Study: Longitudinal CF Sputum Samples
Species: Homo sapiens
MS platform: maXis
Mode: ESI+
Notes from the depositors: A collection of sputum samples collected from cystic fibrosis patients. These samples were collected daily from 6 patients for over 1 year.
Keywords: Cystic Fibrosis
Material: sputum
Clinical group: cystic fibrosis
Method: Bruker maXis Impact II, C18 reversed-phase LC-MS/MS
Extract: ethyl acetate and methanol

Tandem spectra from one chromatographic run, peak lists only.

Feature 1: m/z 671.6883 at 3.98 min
120.0820[7.3] 130.0663[11.8] 136.0782[7.5] 159.0919[20.7] 181.1099[4.8] 191.1140[5.8] 212.1388[5.2] 263.1393[100.0] 264.1419[13.9] 295.1767[6.3] 323.1737[12.6] 457.2633[6.4] 508.9424[7.2] 585.3047[12.7] 617.7513[4.4] 641.3494[5.1] 669.0911[7.2] 669.3016[10.6] 669.5050[6.5] 669.6998[7.9] 669.9034[9.4] 671.6940[6.8]

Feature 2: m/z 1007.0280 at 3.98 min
227.2041[2.5] 244.1313[3.0] 245.1420[2.4] 283.1447[2.6] 517.2466[2.6] 609.2815[3.1] 665.6349[2.4] 777.7966[2.4] 796.8466[2.6] 835.4091[2.1] 843.3632[2.8] 843.6263[2.6] 890.6368[3.3] 914.7678[2.1] 924.7158[2.4] 944.1059[3.8] 967.8810[2.5] 997.0154[3.9] 998.3649[2.9] 998.5119[2.8] 1004.5169[2.4] 1007.0261[100.0]

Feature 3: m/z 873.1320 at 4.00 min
227.1012[9.2] 244.1307[12.1] 279.1338[100.0] 280.1385[15.5] 287.2270[13.2] 407.1962[13.2] 659.0197[9.8] 660.0446[9.4] 714.3903[8.9] 756.3377[11.9] 780.4260[9.6] 835.4299[24.3] 841.8811[10.5] 844.1358[11.8] 852.8423[13.8] 869.3926[9.3] 869.6414[15.1] 869.8860[19.8] 870.1352[12.1] 870.5027[10.1] 870.6257[11.9] 873.1447[19.8]

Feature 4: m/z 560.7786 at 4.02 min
84.0446[16.4] 129.1061[17.2] 167.0937[10.8] 213.0839[15.7] 223.1093[66.6] 232.1729[12.0] 251.1036[42.5] 252.1045[15.2] 287.1360[33.3] 316.1472[10.4] 370.1881[17.4] 380.1439[100.0] 381.1451[11.4] 394.9945[12.2] 398.1637[75.1] 466.2333[14.0] 469.2415[13.0] 477.4835[11.1] 493.2262[33.1] 496.2393[14.4] 497.2396[14.5] 511.2469[13.7]

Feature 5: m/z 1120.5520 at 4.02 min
229.1524[3.5] 309.2133[16.5] 310.1939[3.7] 497.2340[3.9] 512.2347[3.6] 618.2951[3.7] 628.3306[37.7] 629.3318[17.7] 630.3321[3.6] 876.8205[4.3] 890.3663[7.7] 890.4087[7.5] 891.3851[4.8] 931.6942[4.0] 944.7297[3.9] 989.4632[5.7] 990.4668[6.5] 1069.4800[4.9] 1073.9225[3.7] 1102.5530[4.6] 1114.4277[4.2] 1120.5542[100.0]

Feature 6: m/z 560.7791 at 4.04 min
132.1044[18.6] 136.0747[11.9] 213.0932[14.4] 215.1389[12.6] 223.1076[100.0] 224.1110[13.4] 231.1719[44.4] 243.1331[11.3] 251.1020[56.8] 252.1006[15.6] 287.1345[22.8] 355.1641[11.3] 370.1613[12.2] 380.1493[81.7] 381.1476[18.6] 398.1657[54.3] 399.1712[17.9] 469.2285[10.8] 493.2277[21.0] 494.2312[19.1] 497.2391[21.3] 498.2312[12.9]

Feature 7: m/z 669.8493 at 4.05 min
120.0812[14.3] 138.0521[6.0] 159.0820[6.0] 166.0880[12.2] 212.1402[15.1] 229.1166[6.8] 263.1383[100.0] 264.1404[25.9] 265.1455[7.8] 313.1508[12.0] 323.1678[14.1] 457.2018[6.8] 513.7803[7.6] 514.2818[7.4] 539.2596[8.5] 573.3167[6.7] 574.7498[6.6] 574.7991[9.4] 585.3075[10.2] 587.8142[7.6] 644.5518[6.8] 669.8518[16.4]

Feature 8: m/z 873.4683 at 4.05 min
91.0575[8.2] 226.1244[10.1] 279.1327[100.0] 280.1417[25.2] 407.1858[15.3] 408.1920[9.5] 420.1959[10.4] 420.2451[7.6] 458.2354[10.1] 502.7253[10.3] 510.7516[9.4] 557.3036[7.6] 594.9855[8.2] 666.2852[8.0] 728.7546[8.3] 756.2195[8.7] 795.3686[12.6] 835.4410[8.3] 836.4533[8.5] 870.9495[8.5] 871.8829[14.9] 873.4556[11.0]

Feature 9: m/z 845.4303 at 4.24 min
415.2581[42.4] 415.3128[15.2] 562.3253[15.6] 562.3622[17.3] 563.3237[22.7] 719.9470[16.5] 721.3411[32.4] 777.8814[60.0] 778.3792[18.9] 786.8959[20.0] 787.3868[17.3] 797.6681[16.8] 836.9382[22.1] 837.4547[15.7] 840.3909[20.3] 842.4413[18.4] 843.0031[15.2] 843.1179[15.1] 843.3694[100.0] 843.6373[52.2] 843.8955[31.0] 845.4282[88.7]

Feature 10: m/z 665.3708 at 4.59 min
86.0982[14.0] 129.0537[7.6] 132.1016[8.8] 173.1274[100.0] 201.1233[35.6] 288.1517[12.0] 375.1678[13.5] 380.1872[7.8] 402.9083[10.7] 428.2814[17.3] 439.3135[9.5] 443.2477[10.6] 450.2048[10.9] 457.7537[10.4] 587.3121[12.8] 588.8249[11.7] 591.3348[15.6] 592.3532[10.8] 612.2646[9.7] 648.6859[10.7] 649.9899[12.7] 665.3759[22.8]

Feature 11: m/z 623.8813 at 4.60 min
181.0936[4.8] 187.1469[24.5] 215.1394[10.5] 225.1624[5.7] 229.1609[6.8] 326.2453[5.1] 342.1991[6.0] 364.1782[4.4] 372.2028[5.1] 413.2004[4.6] 507.1614[4.6] 568.2184[4.2] 604.3333[4.3] 608.0381[4.7] 622.0280[100.0] 623.8835[4.6]

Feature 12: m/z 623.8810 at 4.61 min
115.0361[4.9] 186.1192[5.1] 187.1423[11.6] 215.1391[19.4] 230.1141[6.4] 349.2148[4.8] 396.8386[4.8] 412.6866[8.9] 417.9257[5.7] 480.0766[4.8] 501.3145[4.6] 501.8922[4.5] 510.9626[5.0] 516.9510[5.1] 557.6482[8.0] 568.9384[4.6] 575.7361[4.9] 593.0674[5.4] 600.6627[6.2] 607.3006[5.0] 622.0275[100.0] 623.8766[9.5]

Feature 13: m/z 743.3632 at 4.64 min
246.0899[11.3] 288.1967[8.1] 333.1252[20.3] 349.1485[9.6] 417.2475[9.5] 435.1807[7.3] 452.2244[9.2] 460.2316[7.0] 462.1786[16.0] 477.2154[7.2] 534.2240[8.9] 540.9301[7.6] 551.2534[8.6] 564.3221[17.1] 579.2642[14.7] 611.3427[7.8] 635.5805[9.2] 666.0366[7.9] 676.2908[9.5] 726.3420[11.1] 733.8561[11.1] 743.3643[100.0]

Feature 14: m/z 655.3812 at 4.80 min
212.1030[13.9] 229.1557[14.4] 231.1558[13.7] 337.2440[100.0] 338.2495[48.2] 359.1705[9.6] 359.1969[13.5] 430.2694[8.8] 440.2826[13.8] 442.2702[35.1] 455.1698[10.5] 472.2575[27.7] 473.2716[10.5] 509.2668[13.9] 515.8965[9.6] 527.2594[9.6] 536.1861[9.5] 573.3262[10.1] 594.3660[9.9] 650.1430[9.1] 652.5078[25.5] 653.4918[9.0]

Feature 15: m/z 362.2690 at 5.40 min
110.0747[7.5] 125.1255[6.7] 126.0540[17.4] 163.0736[5.9] 201.0102[5.5] 202.1114[5.7] 223.0922[4.7] 225.1458[4.1] 234.1779[5.4] 240.2319[79.2] 241.2355[7.3] 262.2134[47.2] 263.0862[4.3] 265.1412[5.0] 278.1793[4.3] 307.2716[100.0] 307.3127[17.7] 321.2753[4.3] 323.2193[4.1] 362.2675[8.7]

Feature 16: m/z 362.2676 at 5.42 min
126.0531[17.6] 127.0230[4.9] 136.0695[4.3] 176.0484[4.3] 183.1711[5.5] 202.1059[5.2] 220.1665[4.1] 240.2314[54.2] 240.2662[5.8] 241.2381[5.2] 262.2114[40.0] 270.0960[6.2] 274.1573[6.4] 280.2155[4.3] 283.3411[5.0] 301.1359[5.9] 307.2692[100.0]

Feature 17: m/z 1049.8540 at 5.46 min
365.2769[85.1] 366.2808[23.2] 533.4117[9.1] 533.9106[5.5] 704.5593[13.0] 705.0524[9.8] 705.5553[5.3] 707.5648[100.0] 708.5662[44.3] 709.5679[11.8]

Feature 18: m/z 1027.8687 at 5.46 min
240.2312[27.8] 241.2350[4.3] 343.2952[100.0] 344.2986[20.8] 365.2786[8.3] 685.5840[40.5] 686.5824[19.2]

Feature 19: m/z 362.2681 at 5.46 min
126.0530[13.1] 183.1744[4.5] 240.2319[100.0] 241.2372[9.7] 262.2147[36.3] 307.2719[62.6] 362.2641[7.0]

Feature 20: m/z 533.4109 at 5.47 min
131.0870[4.1] 240.2303[100.0] 241.2333[19.0] 242.2424[6.5] 361.9965[4.1] 362.2685[44.0] 362.7717[12.3] 363.2657[12.8] 365.2761[16.5] 366.2742[8.5] 381.2444[7.5] 398.7000[4.0] 399.2511[11.1] 400.2487[5.3] 417.2241[4.4] 417.2830[4.2] 434.2052[4.0] 484.3049[20.0] 502.3196[6.2] 533.4109[8.9]

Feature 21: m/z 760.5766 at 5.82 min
123.1181[7.0] 141.1011[7.0] 166.0993[7.7] 184.0720[100.0] 185.0769[7.8] 253.1146[8.0] 274.2442[7.9] 339.2846[14.3] 374.2125[7.3] 472.2271[9.1] 481.9155[8.5] 489.2739[7.5] 537.3489[9.1] 577.5231[12.9] 580.8685[9.1] 618.0275[8.7] 628.9814[7.1] 650.2763[10.9] 652.8811[10.4] 663.0626[7.1] 716.9570[7.9] 744.4579[8.9]

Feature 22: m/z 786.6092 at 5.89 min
102.0565[6.0] 184.0707[11.6] 186.0830[4.4] 223.1370[4.0] 339.2838[10.8] 340.3042[4.0] 354.3080[5.9] 436.7625[4.8] 437.1817[5.1] 508.9738[5.5] 603.5366[20.6] 604.5331[10.9] 605.5480[100.0] 606.5728[7.7] 784.5793[5.8]

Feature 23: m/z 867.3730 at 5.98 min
120.0787[7.7] 140.0727[7.0] 185.1632[5.7] 215.0303[6.2] 311.1430[7.9] 339.2831[7.2] 380.1800[6.1] 396.1924[5.9] 437.1850[24.7] 453.1644[100.0] 454.1634[17.2] 475.2559[10.0] 505.8005[6.9] 605.5511[19.4] 606.5432[6.9] 656.8315[9.3] 660.9631[6.6] 670.7989[5.7] 702.0250[6.6] 726.7834[7.6] 816.7731[7.5] 834.6872[7.3]

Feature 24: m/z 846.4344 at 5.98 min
119.0695[10.6] 119.0867[31.6] 120.0945[11.3] 129.0607[9.3] 135.0802[10.2] 226.1530[10.3] 281.1414[19.0] 365.1603[9.9] 369.2304[9.3] 415.2088[71.1] 416.2050[12.9] 437.1935[100.0] 470.1720[8.7] 487.7782[10.2] 584.7778[8.5] 617.9982[10.1] 655.2780[9.7] 659.5936[11.1] 661.6178[8.7] 725.4016[9.5] 814.2402[8.8] 843.6356[14.2]

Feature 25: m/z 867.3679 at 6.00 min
84.0841[7.1] 136.0731[5.0] 228.1501[6.4] 245.1275[5.0] 394.6856[5.0] 453.1657[100.0] 453.2766[5.2] 454.1683[22.4] 455.1704[5.8] 455.3749[7.1] 525.1254[5.5] 540.9023[5.5] 558.8481[5.4] 605.5428[12.8] 639.3619[5.7] 743.3974[5.7] 776.9006[6.0] 806.0737[5.2] 806.9765[5.3] 809.5092[6.1] 822.5392[5.5] 830.4181[5.5]

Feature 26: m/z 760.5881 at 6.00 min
184.0722[100.0] 185.0753[10.7] 224.0607[6.7] 292.1447[4.7] 305.0358[6.0] 333.1622[5.3] 339.2904[7.3] 379.2165[5.8] 415.2129[5.3] 437.1991[5.5] 455.2525[5.4] 471.2693[5.9] 472.1751[7.3] 486.2268[5.8] 544.8878[5.2] 576.5004[5.3] 577.5153[8.6] 609.7884[4.8] 624.3461[5.2] 741.0109[6.9] 751.6826[5.3] 757.6827[6.0]

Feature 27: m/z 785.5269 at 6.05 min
181.0809[5.0] 184.0733[22.9] 268.2635[100.0] 269.2639[21.5] 337.2760[5.7] 338.2730[5.5] 371.3235[25.1] 372.3285[10.7] 373.3383[4.5] 393.3191[10.2] 394.3101[8.3] 437.1891[10.6] 438.2177[5.7] 498.3635[4.6] 603.5215[12.6] 604.5289[4.4] 605.5490[13.3] 606.5772[4.6] 617.0039[4.3] 633.6552[5.3]

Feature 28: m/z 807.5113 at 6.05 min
136.0804[4.8] 184.0741[9.7] 207.9932[9.7] 290.2491[20.2] 291.2513[5.9] 335.3065[7.2] 371.3439[4.1] 393.3072[100.0] 394.3111[39.8] 395.3139[7.7] 437.1924[8.8]

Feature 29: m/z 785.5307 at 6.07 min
184.0750[12.9] 268.2639[100.0] 269.2700[16.7] 371.3266[41.2] 372.3324[7.6] 393.3058[4.9] 603.5295[9.4] 605.5629[8.6]

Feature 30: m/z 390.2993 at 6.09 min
126.0552[15.2] 190.9567[4.9] 208.0865[4.2] 211.0322[5.5] 246.1001[4.2] 268.2637[83.6] 270.2685[4.3] 284.9280[5.1] 290.2439[48.5] 291.2474[5.1] 314.3184[4.2] 335.3023[100.0] 342.2310[4.0] 343.2379[5.2] 346.6529[4.8] 353.1344[7.7] 383.2950[4.4]

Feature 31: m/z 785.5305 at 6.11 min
184.0740[9.8] 268.2637[100.0] 269.2648[15.4] 371.3245[29.3] 372.3269[5.7] 603.5270[7.0]

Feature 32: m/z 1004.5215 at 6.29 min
104.0563[24.2] 136.0756[58.8] 283.1286[100.0] 284.1324[21.0] 295.1073[17.8] 343.1975[26.4] 396.1564[14.6] 414.1638[84.9] 415.1656[27.9] 416.1772[16.8] 513.2348[68.1] 514.2371[20.4] 703.3098[15.0] 857.3921[19.1] 866.4580[17.2] 867.1288[17.5] 910.5010[16.2] 910.8148[26.7] 964.8300[17.2] 965.1587[17.2] 999.1910[16.8] 1004.5081[23.3]

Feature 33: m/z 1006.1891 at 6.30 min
136.0718[15.3] 215.1421[11.5] 283.1284[86.2] 284.1378[13.6] 414.1693[100.0] 415.1892[15.4] 513.2353[42.9] 514.2405[19.4] 701.2886[14.6] 867.1344[11.2] 910.4802[22.2] 910.8096[12.3] 911.1587[14.5] 964.4850[15.5] 964.8431[24.2] 965.1628[18.5] 965.4981[24.7] 965.8160[10.7] 998.1770[13.4] 998.8547[15.9] 999.8504[10.8] 1004.5441[27.3]

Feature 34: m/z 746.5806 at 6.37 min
96.0952[4.9] 184.0741[100.0] 249.2588[6.7] 265.2529[9.0] 472.1559[4.5] 482.3722[4.2] 498.2925[5.3] 603.5347[5.0] 604.5390[6.1] 605.5478[15.0] 606.5599[18.3] 651.0309[4.0] 667.3829[4.4]

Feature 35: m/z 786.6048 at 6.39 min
184.0715[26.9] 339.2872[8.0] 603.5350[29.9] 604.5353[8.5] 605.5478[100.0] 606.5544[11.1] 784.5906[5.1] 786.6071[8.1]

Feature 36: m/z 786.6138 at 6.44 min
184.0741[26.6] 185.0739[4.9] 352.2869[4.1] 601.5303[4.4] 603.5323[26.3] 604.5361[18.1] 605.4854[5.5] 605.5489[100.0] 606.5495[7.7] 784.5927[4.9] 786.6066[6.2]

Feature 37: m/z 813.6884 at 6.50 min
104.1145[4.8] 115.0740[4.2] 136.0740[4.0] 184.0737[100.0] 184.1300[4.2] 185.0712[5.3] 204.0895[9.5] 207.9982[43.8] 229.1361[5.2] 264.2636[5.5] 274.0926[7.6] 339.2963[5.0] 341.3063[5.4] 379.2318[4.9] 407.7154[4.5] 605.5457[10.2] 606.5565[6.3] 627.5290[13.9] 629.5472[10.5] 631.5544[9.5] 686.3992[4.2] 811.5710[4.7]

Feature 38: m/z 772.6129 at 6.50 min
164.0096[13.4] 169.1303[7.3] 173.0928[8.5] 177.0840[9.0] 184.0746[100.0] 185.0759[8.9] 227.1740[6.2] 285.0164[7.9] 338.1655[7.3] 407.3089[7.6] 493.2557[9.5] 512.7850[6.7] 579.9324[6.5] 591.5529[9.8] 604.5885[6.8] 622.8392[7.2] 628.5281[10.3] 629.5416[7.2] 653.2258[6.7] 678.1417[7.2] 731.5073[7.4] 772.6067[13.5]

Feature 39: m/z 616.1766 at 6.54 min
98.0595[7.3] 99.0469[10.5] 104.1080[8.1] 127.0367[8.0] 138.0568[17.2] 139.0587[8.3] 144.0634[14.9] 210.0151[8.5] 264.2642[44.3] 286.9955[6.7] 290.2228[7.0] 299.9775[9.4] 318.1347[8.1] 365.1452[7.5] 367.9971[7.0] 376.0967[7.4] 437.1978[9.9] 523.2346[7.0] 557.1678[24.7] 558.1765[9.5] 614.1942[7.0] 616.1763[100.0]

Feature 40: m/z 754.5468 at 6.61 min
86.0978[9.2] 129.1034[7.9] 146.9809[13.5] 184.0744[53.8] 203.1855[9.7] 213.1630[7.8] 337.2697[15.1] 338.2829[11.5] 361.2710[17.2] 362.2716[7.8] 363.2883[14.7] 364.2912[10.1] 382.2720[17.7] 389.2988[8.7] 391.3125[12.7] 467.3593[12.3] 487.3236[9.6] 495.3456[15.7] 609.4615[8.1] 611.5486[11.0] 613.5471[10.0] 754.5378[100.0]

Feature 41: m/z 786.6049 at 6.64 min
135.1178[5.3] 184.0737[87.2] 185.0784[6.4] 186.0766[4.8] 207.9989[4.1] 267.2655[5.2] 337.2766[4.9] 339.2903[9.0] 341.3029[6.0] 352.2895[8.0] 603.5334[18.1] 604.5313[7.6] 605.5508[100.0] 606.5529[4.3]

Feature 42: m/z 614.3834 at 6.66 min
127.0596[35.4] 138.0540[56.9] 168.0633[97.4] 186.0784[34.9] 187.1423[45.3] 233.1421[32.3] 242.9698[42.2] 250.0776[46.6] 255.1234[34.1] 264.2711[100.0] 315.2867[46.1] 342.3253[32.8] 355.1383[38.8] 363.2816[33.6] 366.1295[41.4] 366.1643[37.9] 520.5217[40.9] 521.1500[34.9] 521.5230[71.1] 554.0093[36.2] 555.1492[36.6] 557.1575[37.1]

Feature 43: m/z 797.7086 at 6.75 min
107.0435[7.0] 184.0725[40.6] 204.0786[6.6] 270.1348[7.0] 296.2939[100.0] 297.2951[40.7] 318.2780[5.5] 363.3445[6.8] 366.1365[5.9] 399.3598[72.9] 400.3575[23.4] 401.3569[6.2] 421.3374[24.8] 422.2482[6.4] 459.2524[6.0] 541.3358[7.3] 605.5404[6.5] 621.3032[5.6] 694.9111[5.8] 719.9319[6.8] 741.4487[5.5] 754.3853[6.3]

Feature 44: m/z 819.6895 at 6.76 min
104.1086[13.1] 167.0389[7.0] 184.0737[44.7] 196.0569[6.0] 256.1663[8.1] 340.1859[6.4] 363.3319[6.0] 421.3346[100.0] 421.3811[5.9] 422.2671[6.6] 422.3332[20.1] 423.3465[7.3] 459.2728[5.8] 496.2575[6.6] 518.3289[5.9] 521.4489[6.6] 631.5632[15.1] 632.5699[16.4] 633.5787[10.8] 634.5828[6.8] 679.5679[6.3] 775.9911[6.6]

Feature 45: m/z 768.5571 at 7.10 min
120.9676[5.9] 123.0809[5.1] 176.9912[5.7] 184.0732[100.0] 185.0725[4.5] 266.2517[4.8] 267.2626[4.5] 282.2746[5.2] 339.2237[4.6] 341.3118[4.2] 410.9096[5.0] 422.2454[5.0] 439.1927[6.9] 484.8591[4.5] 522.8181[4.9] 590.2836[5.6] 627.3005[6.1] 627.5318[4.4] 629.5593[5.0] 638.5650[4.8] 708.4777[5.2] 766.5744[14.9]

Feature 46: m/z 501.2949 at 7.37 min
120.9673[4.4] 236.1463[4.8] 315.1534[5.1] 339.2249[4.2] 341.3028[29.5] 361.2760[4.3] 443.2560[21.3] 444.2478[6.1] 461.2600[100.0] 462.2629[4.9]

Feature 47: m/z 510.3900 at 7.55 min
86.0991[15.6] 97.8632[8.0] 104.1087[100.0] 124.9988[19.1] 143.0214[5.9] 144.1095[7.4] 151.1000[6.3] 154.0384[6.1] 167.9804[15.3] 184.0742[86.7] 185.0753[10.2] 190.1301[7.5] 336.3183[5.9] 449.2368[4.7] 510.3849[55.4]

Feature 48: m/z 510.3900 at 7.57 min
86.0983[7.7] 104.1086[92.5] 105.1105[4.2] 125.0019[16.6] 166.0633[5.1] 184.0735[100.0] 185.0764[7.1] 449.2393[6.8] 510.3892[73.6]

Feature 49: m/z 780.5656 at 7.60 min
109.1043[7.8] 133.1055[5.1] 184.0723[100.0] 262.0501[4.9] 307.2931[7.1] 339.2921[6.7] 361.2739[32.3] 361.3400[5.7] 362.2754[4.7] 363.2806[5.8] 385.2702[5.5] 387.2839[14.2] 388.2936[8.7] 389.2990[15.1] 390.2972[4.6] 392.3040[7.2] 510.2844[4.5] 597.4811[10.7] 639.5838[4.9] 641.5810[6.9] 721.4768[6.9] 723.4954[5.4]

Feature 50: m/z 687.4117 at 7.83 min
169.0855[6.5] 184.0725[100.0] 185.0937[6.0] 186.0786[8.1] 204.0904[5.0] 221.1101[7.3] 252.2605[8.6] 264.2640[11.3] 287.0976[7.4] 327.1670[5.9] 367.1424[5.5] 391.1521[9.8] 411.3404[5.5] 502.4984[5.6] 512.1940[6.3] 520.5137[13.2] 522.5491[7.0] 559.3480[5.2] 638.9799[5.8] 684.3599[5.4]

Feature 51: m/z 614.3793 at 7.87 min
96.0443[7.5] 126.0542[6.6] 138.0560[100.0] 139.0601[6.2] 144.0624[12.2] 168.0659[21.5] 186.0748[18.6] 204.0895[34.5] 205.0869[11.5] 264.2674[55.1] 265.2763[12.3] 282.2770[10.2] 366.1386[23.4] 367.1372[7.2] 490.4912[9.2] 491.5090[6.0] 502.4942[21.2] 503.5103[10.6] 504.5106[8.6] 520.5037[56.6] 521.5060[18.9] 582.3050[6.1]

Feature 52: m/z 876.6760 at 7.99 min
81.0727[10.1] 143.0654[10.1] 153.1326[8.7] 161.0954[7.1] 184.0737[100.0] 185.0774[11.7] 204.0842[10.4] 265.2720[10.4] 311.2597[7.6] 339.2908[11.8] 362.2100[6.8] 366.1349[13.9] 374.1984[7.3] 450.2921[8.4] 512.2014[8.9] 603.5352[31.2] 604.5416[7.6] 617.5337[8.5] 725.3316[8.8] 756.5427[8.1] 817.6171[7.6] 874.4780[7.4]

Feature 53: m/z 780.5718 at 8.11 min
146.9851[11.5] 184.0740[100.0] 185.0790[7.1] 337.2719[4.7] 339.2820[4.6] 361.2722[9.8] 363.2888[5.9] 389.3027[10.5] 392.2893[4.9] 577.5190[7.1] 599.4981[5.5] 600.5009[4.0] 639.5597[5.5]

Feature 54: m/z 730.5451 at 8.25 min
184.0733[100.0] 337.2724[16.4] 339.2887[10.3] 392.2906[4.1]

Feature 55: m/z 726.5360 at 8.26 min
146.9831[9.4] 184.0740[100.0] 263.2401[5.3] 307.2983[5.1] 337.2729[66.5] 338.2783[9.3] 339.2855[33.4] 340.2879[5.4] 363.2827[4.0] 365.3022[5.4] 392.2906[8.8] 543.4401[4.8] 587.5339[10.6] 589.5577[7.2] 667.4193[5.5]

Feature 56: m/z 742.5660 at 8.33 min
184.0736[100.0] 601.5204[4.1] 603.5312[10.4] 605.5511[11.7]

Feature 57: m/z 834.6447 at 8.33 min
86.0964[5.2] 90.0691[5.3] 184.0740[100.0] 185.0803[18.6] 229.9887[4.5] 248.1720[4.4] 277.2120[5.5] 339.2798[4.7] 353.2466[5.2] 361.2738[7.6] 362.2718[5.5] 577.5175[13.8] 651.5264[9.6] 652.5984[7.0] 653.5521[14.1] 747.4832[6.3] 748.4947[4.7] 774.5664[5.5] 775.5334[6.1] 776.5878[5.7] 777.5892[4.5] 818.5808[4.6]

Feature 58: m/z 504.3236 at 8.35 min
164.0768[7.0] 263.0417[12.2] 265.2707[6.0] 269.2343[5.6] 294.1921[5.1] 319.1076[41.8] 320.1111[21.2] 336.9725[6.0] 355.2514[5.5] 363.2933[9.4] 375.1704[100.0] 376.1771[11.8] 377.1799[7.1] 393.1819[13.0] 431.2358[20.7] 487.2953[13.3] 501.3691[6.4]

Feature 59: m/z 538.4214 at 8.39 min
104.1081[100.0] 106.1188[6.3] 109.0312[6.0] 124.9986[18.9] 184.0741[89.5] 184.1284[9.2] 185.0783[6.7] 191.1040[7.3] 212.1381[7.2] 232.9345[9.2] 254.2804[9.6] 256.2628[7.8] 267.2859[10.3] 284.2970[11.6] 302.3201[7.2] 351.2855[8.8] 367.4177[8.1] 477.2811[9.2] 520.4158[7.2] 522.5206[12.5] 536.4103[13.9] 538.4155[62.1]

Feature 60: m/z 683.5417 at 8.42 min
178.1676[4.4] 184.0728[100.0] 185.0737[10.7] 231.0854[5.5] 262.2468[4.1] 264.2661[6.6] 276.0788[6.5] 314.0840[4.8] 353.2651[71.1] 353.3205[5.7] 354.1945[5.3] 354.2684[10.2] 365.1798[6.1] 373.2487[7.0] 495.4029[5.4] 540.3896[5.0] 683.5325[6.5]

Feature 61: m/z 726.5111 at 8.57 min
146.9854[4.1] 184.0742[100.0] 337.2742[34.8] 339.2884[12.0] 361.2733[6.7] 392.2901[4.2]

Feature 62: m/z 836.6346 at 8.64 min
138.0655[7.4] 141.1263[6.9] 155.0099[9.4] 184.0726[100.0] 184.1823[7.7] 185.0781[12.8] 207.9979[6.7] 283.9987[6.8] 337.2735[8.0] 340.3173[8.5] 361.2739[23.9] 389.2993[6.4] 473.9363[6.3] 577.5118[29.3] 578.5169[6.5] 635.5536[6.9] 653.5428[19.8] 696.6494[8.2] 778.5969[14.6] 832.5806[6.9] 833.5698[8.2] 834.5934[11.3]

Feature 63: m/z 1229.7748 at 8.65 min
168.0623[16.6] 184.0739[6.8] 366.1439[100.0] 367.1454[27.2] 383.2365[7.4] 416.2775[6.9] 520.5168[11.2] 528.2159[5.5] 540.5266[16.5] 541.5453[14.7] 685.9113[7.1] 728.5555[6.3] 729.5585[5.4] 734.5330[6.0] 742.5810[5.4] 744.5760[5.7] 752.5416[5.9] 757.5631[7.9] 782.5630[6.1] 837.6541[6.1] 1210.7480[7.2] 1211.7634[9.2]
